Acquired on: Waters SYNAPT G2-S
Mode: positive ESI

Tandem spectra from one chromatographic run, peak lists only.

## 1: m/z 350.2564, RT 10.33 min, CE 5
56.041 40
91.055 56
105.860 20
143.047 40
143.082 18
171.112 100
218.152 34
223.862 21
226.868 20
266.874 24
292.998 55
303.808 32
335.074 35
350.260 80

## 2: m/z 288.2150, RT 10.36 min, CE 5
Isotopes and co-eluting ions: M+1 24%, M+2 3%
51.994 39
60.058 48
112.985 62
150.970 73
161.097 48
165.821 42
184.003 48
220.072 77
224.942 62
226.759 65
227.203 50
248.182 67
272.321 92
274.212 31
276.879 100
280.051 35
281.903 38
285.860 46
288.216 35

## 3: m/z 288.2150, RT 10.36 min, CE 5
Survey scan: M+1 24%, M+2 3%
128.108 41
145.103 32
172.854 30
189.041 30
196.022 63
225.260 57
250.853 100
272.213 36
285.022 51
288.217 78

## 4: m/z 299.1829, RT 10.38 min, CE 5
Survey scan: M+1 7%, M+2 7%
53.999 22
82.080 15
109.111 33
111.963 62
126.052 27
163.911 15
170.114 26
172.860 18
197.843 26
202.958 24
211.241 31
230.160 13
242.880 15
245.820 15
255.214 17
258.266 14
258.982 15
271.301 27
272.875 37
276.267 17
276.878 27
299.181 100

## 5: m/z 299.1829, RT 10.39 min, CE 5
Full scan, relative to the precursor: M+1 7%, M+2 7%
51.044 18
105.061 46
140.177 58
150.953 26
154.984 21
258.876 25
299.183 100

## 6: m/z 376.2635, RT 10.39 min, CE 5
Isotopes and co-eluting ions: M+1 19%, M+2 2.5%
56.010 11
70.925 18
119.103 11
132.027 13
175.889 13
193.159 16
197.011 9
204.088 13
212.827 11
231.177 9
251.077 9
262.746 13
295.188 27
302.932 16
309.838 17
315.029 11
325.007 12
345.163 15
358.079 9
368.431 16
376.260 59
376.269 100

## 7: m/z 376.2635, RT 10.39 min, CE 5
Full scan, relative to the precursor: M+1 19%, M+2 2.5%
82.021 11
186.857 14
187.784 12
209.122 21
249.773 11
292.202 100
293.184 12
294.830 25
296.199 19
296.838 31
305.810 12
331.944 16
351.318 23
358.437 28
365.765 18
376.263 93

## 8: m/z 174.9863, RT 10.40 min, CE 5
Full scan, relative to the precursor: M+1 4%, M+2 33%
76.912 92
92.040 54
111.095 58
115.929 62
119.062 100
141.064 88
169.189 65

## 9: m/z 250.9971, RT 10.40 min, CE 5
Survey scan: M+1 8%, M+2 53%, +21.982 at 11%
99.107 100
147.044 44
162.091 44
166.070 62
174.986 94
210.893 53

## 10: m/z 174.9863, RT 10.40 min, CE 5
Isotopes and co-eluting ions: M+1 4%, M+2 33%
69.025 100
93.966 54
94.934 43
98.977 60

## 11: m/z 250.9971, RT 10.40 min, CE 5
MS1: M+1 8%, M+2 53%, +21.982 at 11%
98.973 39
98.978 100
113.866 25
203.862 49

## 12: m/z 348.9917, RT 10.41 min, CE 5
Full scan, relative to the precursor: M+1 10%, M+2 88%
79.971 34
80.889 22
92.012 24
106.039 24
115.087 54
134.008 51
151.061 22
171.116 54
189.834 41
196.974 29
218.152 35
282.855 40
291.092 24
296.743 24
303.054 24
305.918 29
312.997 37
326.004 37
332.163 26
338.073 43
341.247 49
348.987 100

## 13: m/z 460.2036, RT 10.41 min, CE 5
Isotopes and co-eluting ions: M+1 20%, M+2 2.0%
69.968 42
171.099 24
243.840 10
338.158 37
350.953 27
360.195 14
360.800 26
383.926 24
411.806 13
428.224 13
428.439 28
434.130 41
439.933 14
460.201 100

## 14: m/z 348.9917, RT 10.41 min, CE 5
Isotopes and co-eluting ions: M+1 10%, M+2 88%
87.054 10
116.087 14
117.083 12
139.064 10
143.083 22
171.117 7
192.015 10
215.023 11
232.145 10
267.171 9
268.170 17
276.976 12
278.831 13
284.710 8
307.160 15
311.168 11
313.138 12
324.306 18
333.215 29
340.320 19
348.994 100

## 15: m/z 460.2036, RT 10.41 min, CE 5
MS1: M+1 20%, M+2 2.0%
133.076 29
327.077 15
376.263 14
381.008 18
412.188 37
460.203 100

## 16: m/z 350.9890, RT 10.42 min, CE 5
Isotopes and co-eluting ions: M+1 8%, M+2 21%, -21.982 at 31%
116.150 27
138.005 14
171.112 37
172.117 17
218.149 23
223.918 19
234.121 17
254.316 27
259.125 17
265.972 16
271.779 16
272.982 28
298.023 15
304.807 17
308.298 28
310.832 23
313.879 23
320.246 18
323.921 39
326.083 47
337.244 19
350.989 100

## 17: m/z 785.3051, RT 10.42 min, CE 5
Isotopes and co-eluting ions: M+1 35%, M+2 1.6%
126.907 6
174.175 15
188.937 9
313.766 10
327.051 30
349.893 11
364.708 8
383.445 9
461.891 7
536.782 6
544.980 11
566.015 9
601.289 8
610.401 11
659.499 13
670.969 11
730.410 9
731.381 8
739.465 8
740.642 8
747.997 8
785.302 100

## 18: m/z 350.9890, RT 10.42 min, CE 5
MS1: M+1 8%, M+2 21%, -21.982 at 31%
115.048 12
115.086 23
116.085 25
124.932 9
143.081 13
162.076 25
171.110 11
202.973 16
212.833 20
217.142 24
218.153 26
250.865 30
308.178 13
318.793 11
325.249 12
350.991 100

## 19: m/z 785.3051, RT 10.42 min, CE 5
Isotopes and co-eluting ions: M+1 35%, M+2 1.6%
273.090 31
305.194 26
697.880 27
704.086 19
721.084 100
723.945 38
785.312 85

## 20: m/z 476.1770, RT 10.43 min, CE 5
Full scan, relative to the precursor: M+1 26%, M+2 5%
77.974 45
106.024 18
107.046 18
111.028 24
170.793 17
222.063 100
233.877 19
235.771 19
282.241 18
287.250 31
290.033 34
349.758 25
382.164 39
396.742 23
403.927 26
419.452 20
431.299 22
434.924 23
454.815 49
460.280 22
463.548 21
471.504 27

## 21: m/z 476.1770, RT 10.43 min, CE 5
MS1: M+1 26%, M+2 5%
87.915 14
106.864 14
167.096 19
294.317 23
295.342 22
369.268 22
459.287 40
468.906 24
476.178 100

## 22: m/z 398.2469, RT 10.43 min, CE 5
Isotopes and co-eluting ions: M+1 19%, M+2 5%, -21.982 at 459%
51.929 5
72.040 5
95.040 6
96.884 5
128.170 5
162.840 6
167.057 8
167.140 5
199.059 7
223.962 9
245.966 11
258.011 6
316.239 5
318.118 16
330.934 6
348.046 13
351.682 18
353.111 5
358.845 6
381.903 7
391.791 10
398.248 100

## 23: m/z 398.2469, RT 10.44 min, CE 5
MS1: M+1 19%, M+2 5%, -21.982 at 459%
162.997 22
230.970 13
259.981 22
270.075 26
274.885 36
296.055 19
303.252 25
349.072 76
357.819 12
377.987 20
398.248 100

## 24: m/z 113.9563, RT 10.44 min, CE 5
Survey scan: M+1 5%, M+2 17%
60.421 42
67.411 100
84.326 69
89.626 54
94.340 54
102.549 95
107.086 69
107.769 38
113.957 36

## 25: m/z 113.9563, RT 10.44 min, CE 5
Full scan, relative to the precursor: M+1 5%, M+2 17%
78.492 65
113.956 100

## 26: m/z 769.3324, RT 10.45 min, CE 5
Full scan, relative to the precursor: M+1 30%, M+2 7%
124.909 62
148.186 46
163.109 30
193.804 36
299.957 29
319.332 42
323.963 26
325.190 26
370.403 34
374.799 30
378.019 39
380.179 44
409.488 46
530.780 28
558.433 33
586.174 29
587.038 38
632.645 46
656.436 32
669.675 44
723.146 41
769.329 100

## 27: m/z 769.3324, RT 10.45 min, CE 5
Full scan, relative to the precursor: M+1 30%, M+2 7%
131.923 18
154.183 67
190.855 12
438.533 23
448.704 9
448.961 12
450.116 22
469.309 26
509.257 13
546.708 12
565.836 12
574.207 10
649.675 10
655.016 24
667.042 12
672.478 15
697.186 10
702.787 38
716.302 10
728.303 28
765.061 15
769.325 100

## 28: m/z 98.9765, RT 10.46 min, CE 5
62.030 64
68.020 42
80.968 67
98.978 100

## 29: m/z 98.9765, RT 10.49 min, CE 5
67.242 72
98.974 100

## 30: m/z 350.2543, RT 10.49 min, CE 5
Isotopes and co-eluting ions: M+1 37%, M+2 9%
70.893 100
80.899 74
87.056 64
89.039 42
171.114 32
186.921 34
219.916 34
249.833 32
257.740 32
284.853 81
302.274 68
303.332 57
305.263 38
309.039 34
313.151 38
318.070 32
324.722 49
325.331 43
350.249 62
